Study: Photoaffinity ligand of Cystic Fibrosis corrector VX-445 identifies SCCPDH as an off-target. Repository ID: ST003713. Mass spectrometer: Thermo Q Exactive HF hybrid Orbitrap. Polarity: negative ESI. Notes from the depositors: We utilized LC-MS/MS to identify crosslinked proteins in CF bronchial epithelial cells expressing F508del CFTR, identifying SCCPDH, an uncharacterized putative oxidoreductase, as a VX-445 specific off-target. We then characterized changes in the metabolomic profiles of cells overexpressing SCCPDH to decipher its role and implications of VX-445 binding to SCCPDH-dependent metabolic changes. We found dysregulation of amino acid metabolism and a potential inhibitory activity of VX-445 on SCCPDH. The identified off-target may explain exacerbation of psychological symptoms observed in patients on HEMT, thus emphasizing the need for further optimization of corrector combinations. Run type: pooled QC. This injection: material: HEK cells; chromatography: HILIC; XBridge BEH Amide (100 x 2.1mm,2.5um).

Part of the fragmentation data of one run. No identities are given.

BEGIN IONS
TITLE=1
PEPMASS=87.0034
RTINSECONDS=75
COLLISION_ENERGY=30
87.003 100
END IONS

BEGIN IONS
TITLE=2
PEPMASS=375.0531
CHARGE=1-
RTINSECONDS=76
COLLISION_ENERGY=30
57.034 3
89.043 3
91.022 5
96.993 5
105.017 3
118.049 3
152.984 4
207.976 7
207.998 6
225.007 12
226.008 6
227.005 21
231.011 6
282.996 13
309.041 4
314.991 4
329.048 27
342.978 3
354.988 5
357.015 11
359.012 100
360.992 15
END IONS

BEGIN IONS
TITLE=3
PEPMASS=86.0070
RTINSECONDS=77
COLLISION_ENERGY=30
57.015 1
74.615 1
86.007 100
END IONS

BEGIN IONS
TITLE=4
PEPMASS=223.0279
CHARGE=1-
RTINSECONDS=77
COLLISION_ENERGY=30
74.990 2
92.996 1
93.001 3
116.995 2
119.950 1
149.009 2
154.992 1
176.836 2
182.987 3
183.004 1
194.986 1
195.140 1
202.993 2
206.997 2
210.214 1
223.028 100
END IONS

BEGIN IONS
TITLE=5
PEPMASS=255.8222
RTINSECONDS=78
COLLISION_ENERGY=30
57.034 3
87.008 3
97.065 2
211.135 3
219.845 100
228.160 4
252.914 3
255.823 4
END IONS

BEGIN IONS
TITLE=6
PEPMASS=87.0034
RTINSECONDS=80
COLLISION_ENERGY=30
54.308 3
69.664 3
78.832 3
83.170 3
87.004 100
END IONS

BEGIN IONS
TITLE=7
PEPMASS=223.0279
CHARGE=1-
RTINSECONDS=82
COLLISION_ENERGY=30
74.990 2
92.995 4
93.001 3
116.995 3
149.009 3
154.992 3
158.987 3
182.987 8
202.993 7
206.997 2
209.830 2
209.847 2
223.028 100
END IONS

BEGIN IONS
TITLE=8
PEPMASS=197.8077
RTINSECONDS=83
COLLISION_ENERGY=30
151.128 5
160.842 30
162.838 100
197.808 85
END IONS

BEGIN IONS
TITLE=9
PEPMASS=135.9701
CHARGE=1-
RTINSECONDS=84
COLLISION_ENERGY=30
67.883 10
80.965 14
105.960 9
108.045 12
135.970 100
END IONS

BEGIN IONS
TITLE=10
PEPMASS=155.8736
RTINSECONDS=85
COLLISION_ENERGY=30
57.975 100
62.865 5
65.466 5
72.475 4
130.942 5
155.874 90
END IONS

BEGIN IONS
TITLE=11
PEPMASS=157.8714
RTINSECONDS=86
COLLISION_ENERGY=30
57.975 100
59.971 5
85.949 5
99.926 5
157.871 92
END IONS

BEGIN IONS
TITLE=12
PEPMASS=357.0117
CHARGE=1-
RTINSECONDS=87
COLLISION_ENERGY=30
64.965 32
68.996 38
70.099 36
80.068 35
112.985 79
316.985 100
336.992 58
END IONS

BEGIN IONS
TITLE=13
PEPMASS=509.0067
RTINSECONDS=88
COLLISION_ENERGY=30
56.993 3
68.996 21
78.959 5
94.862 3
112.985 34
122.983 3
152.995 11
281.249 100
283.263 21
284.268 4
324.992 4
509.007 4
END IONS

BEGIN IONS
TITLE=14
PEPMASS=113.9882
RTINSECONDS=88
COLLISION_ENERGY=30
51.356 10
60.245 11
67.852 11
68.996 100
69.999 95
END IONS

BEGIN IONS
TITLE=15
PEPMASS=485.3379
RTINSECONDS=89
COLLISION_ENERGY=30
78.959 4
140.011 2
196.038 7
288.293 100
485.338 30
END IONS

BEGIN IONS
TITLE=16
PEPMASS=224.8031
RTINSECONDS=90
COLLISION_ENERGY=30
92.024 2
126.904 16
176.996 3
204.991 12
205.008 3
208.976 35
224.803 100
END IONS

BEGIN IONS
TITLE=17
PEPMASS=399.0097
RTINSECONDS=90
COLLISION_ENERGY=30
52.070 25
126.016 28
191.993 33
207.761 100
210.998 94
231.005 75
254.989 43
303.352 42
END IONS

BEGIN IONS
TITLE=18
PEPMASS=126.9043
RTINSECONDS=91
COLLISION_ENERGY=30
59.046 2
63.843 3
126.904 100
END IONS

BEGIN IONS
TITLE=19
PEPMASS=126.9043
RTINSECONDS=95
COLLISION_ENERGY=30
83.050 6
87.869 4
126.904 100
END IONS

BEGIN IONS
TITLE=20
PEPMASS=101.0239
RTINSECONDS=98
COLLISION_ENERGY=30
57.034 100
END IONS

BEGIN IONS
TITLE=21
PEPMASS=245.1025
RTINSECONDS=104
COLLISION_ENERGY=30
59.013 4
70.063 6
76.019 9
87.009 14
122.094 2
124.109 16
141.070 6
158.097 18
167.115 9
168.099 65
183.102 2
185.082 4
187.097 2
197.093 4
201.103 15
202.087 100
204.990 3
211.105 11
224.996 3
END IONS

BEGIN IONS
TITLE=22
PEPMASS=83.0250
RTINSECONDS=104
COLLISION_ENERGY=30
66.959 7
69.799 5
78.492 4
83.025 100
END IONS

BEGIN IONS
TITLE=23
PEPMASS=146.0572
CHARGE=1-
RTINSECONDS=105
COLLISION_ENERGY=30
66.054 3
102.948 5
123.946 3
146.057 100
END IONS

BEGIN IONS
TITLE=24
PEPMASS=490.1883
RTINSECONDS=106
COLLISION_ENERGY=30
69.062 5
157.871 5
168.099 7
201.080 8
202.087 8
208.098 9
208.120 12
244.087 98
245.093 100
303.339 6
311.134 5
340.677 5
END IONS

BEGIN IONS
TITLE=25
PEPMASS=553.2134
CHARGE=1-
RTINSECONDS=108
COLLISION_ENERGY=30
62.044 40
112.028 41
118.006 46
184.086 54
227.090 43
303.354 68
307.017 64
307.113 100
END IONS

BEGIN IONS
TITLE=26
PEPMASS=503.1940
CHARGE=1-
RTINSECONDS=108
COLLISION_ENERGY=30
168.101 9
168.160 7
202.088 11
245.093 44
253.001 7
503.193 100
END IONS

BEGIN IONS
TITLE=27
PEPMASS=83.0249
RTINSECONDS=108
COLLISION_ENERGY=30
60.667 5
66.959 23
83.025 100
END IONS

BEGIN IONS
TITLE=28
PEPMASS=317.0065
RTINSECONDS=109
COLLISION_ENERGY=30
169.008 42
209.909 46
228.989 66
256.983 70
276.990 100
293.690 35
296.999 47
END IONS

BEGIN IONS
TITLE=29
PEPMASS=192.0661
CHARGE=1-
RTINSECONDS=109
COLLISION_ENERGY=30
74.025 100
END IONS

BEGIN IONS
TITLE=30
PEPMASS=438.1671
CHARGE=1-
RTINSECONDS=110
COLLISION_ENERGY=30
74.025 100
110.923 24
137.176 32
151.949 25
192.066 59
263.318 24
END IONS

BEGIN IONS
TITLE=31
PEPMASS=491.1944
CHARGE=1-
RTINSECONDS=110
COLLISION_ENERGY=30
80.879 3
146.064 4
201.103 5
202.087 13
245.093 100
402.068 3
END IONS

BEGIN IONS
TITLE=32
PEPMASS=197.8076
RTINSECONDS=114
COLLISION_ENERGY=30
61.988 54
160.841 45
162.838 100
197.807 93
END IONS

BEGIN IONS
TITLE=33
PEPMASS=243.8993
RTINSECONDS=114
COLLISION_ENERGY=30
61.988 100
151.913 3
197.906 35
243.899 35
END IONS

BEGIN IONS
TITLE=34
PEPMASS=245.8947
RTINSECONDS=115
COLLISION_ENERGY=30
61.988 100
153.908 2
199.901 31
203.091 2
245.895 33
END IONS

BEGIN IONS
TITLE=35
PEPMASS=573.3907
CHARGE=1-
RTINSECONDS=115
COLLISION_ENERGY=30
57.042 3
78.959 4
144.042 3
224.069 9
288.256 3
288.293 100
320.830 3
392.416 4
513.369 97
END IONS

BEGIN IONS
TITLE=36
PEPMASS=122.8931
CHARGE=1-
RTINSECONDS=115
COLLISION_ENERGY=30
51.188 44
61.703 50
104.690 53
122.893 100
END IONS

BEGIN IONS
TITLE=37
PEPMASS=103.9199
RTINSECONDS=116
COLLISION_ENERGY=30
52.450 6
53.081 6
57.569 7
61.807 6
64.629 6
72.385 7
83.840 7
103.920 100
END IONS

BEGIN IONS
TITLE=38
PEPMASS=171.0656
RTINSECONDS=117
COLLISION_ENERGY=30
61.988 7
92.996 9
104.995 14
120.990 5
124.890 45
127.076 100
130.994 3
142.992 16
171.066 11
END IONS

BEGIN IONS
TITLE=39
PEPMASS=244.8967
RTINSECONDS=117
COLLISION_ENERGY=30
61.988 71
62.985 22
62.993 7
70.063 5
76.019 9
106.918 17
122.093 6
124.109 13
152.910 33
158.097 16
167.115 9
168.099 63
180.989 6
197.091 5
197.906 9
198.904 83
201.103 15
202.087 100
204.991 14
211.106 12
216.988 4
224.997 11
244.898 26
END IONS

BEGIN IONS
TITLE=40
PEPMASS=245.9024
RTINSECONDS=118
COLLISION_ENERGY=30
61.988 100
153.908 2
199.901 32
END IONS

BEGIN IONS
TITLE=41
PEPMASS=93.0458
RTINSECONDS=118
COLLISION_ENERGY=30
77.942 11
93.046 100
END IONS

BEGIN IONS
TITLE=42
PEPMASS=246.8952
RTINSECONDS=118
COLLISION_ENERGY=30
57.968 3
61.988 100
62.985 7
87.038 4
92.120 3
92.883 3
199.000 5
200.901 28
206.987 9
226.994 11
246.895 36
END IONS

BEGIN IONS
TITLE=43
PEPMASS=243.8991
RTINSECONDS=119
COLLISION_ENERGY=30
61.988 100
151.913 3
197.906 34
243.899 38
END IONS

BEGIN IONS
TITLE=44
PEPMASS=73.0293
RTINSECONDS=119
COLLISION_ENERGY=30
67.253 2
73.029 100
END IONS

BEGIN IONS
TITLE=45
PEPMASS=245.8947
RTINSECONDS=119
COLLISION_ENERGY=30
61.988 100
153.908 2
199.901 35
245.895 36
END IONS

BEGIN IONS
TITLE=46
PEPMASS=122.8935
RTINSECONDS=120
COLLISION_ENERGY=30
112.019 38
122.893 100
END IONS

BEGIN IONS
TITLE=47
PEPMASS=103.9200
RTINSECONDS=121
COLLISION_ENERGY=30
51.385 5
69.665 4
79.782 5
103.920 100
END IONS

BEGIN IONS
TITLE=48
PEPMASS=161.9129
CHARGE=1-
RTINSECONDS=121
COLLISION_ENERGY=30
61.988 56
80.991 4
115.893 4
115.920 100
116.920 5
161.913 21
END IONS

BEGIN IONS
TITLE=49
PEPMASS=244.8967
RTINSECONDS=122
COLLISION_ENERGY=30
52.044 4
61.988 89
62.985 26
62.992 7
106.918 22
152.911 37
168.099 13
197.907 8
198.904 100
202.088 20
204.989 16
216.991 8
224.996 7
244.897 28
END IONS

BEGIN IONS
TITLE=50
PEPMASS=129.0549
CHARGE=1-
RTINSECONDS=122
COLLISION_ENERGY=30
55.675 32
56.169 33
63.170 38
74.685 37
79.076 42
81.139 33
129.055 100
END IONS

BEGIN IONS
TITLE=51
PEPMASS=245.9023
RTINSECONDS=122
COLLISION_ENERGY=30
61.988 100
153.908 2
199.901 32
END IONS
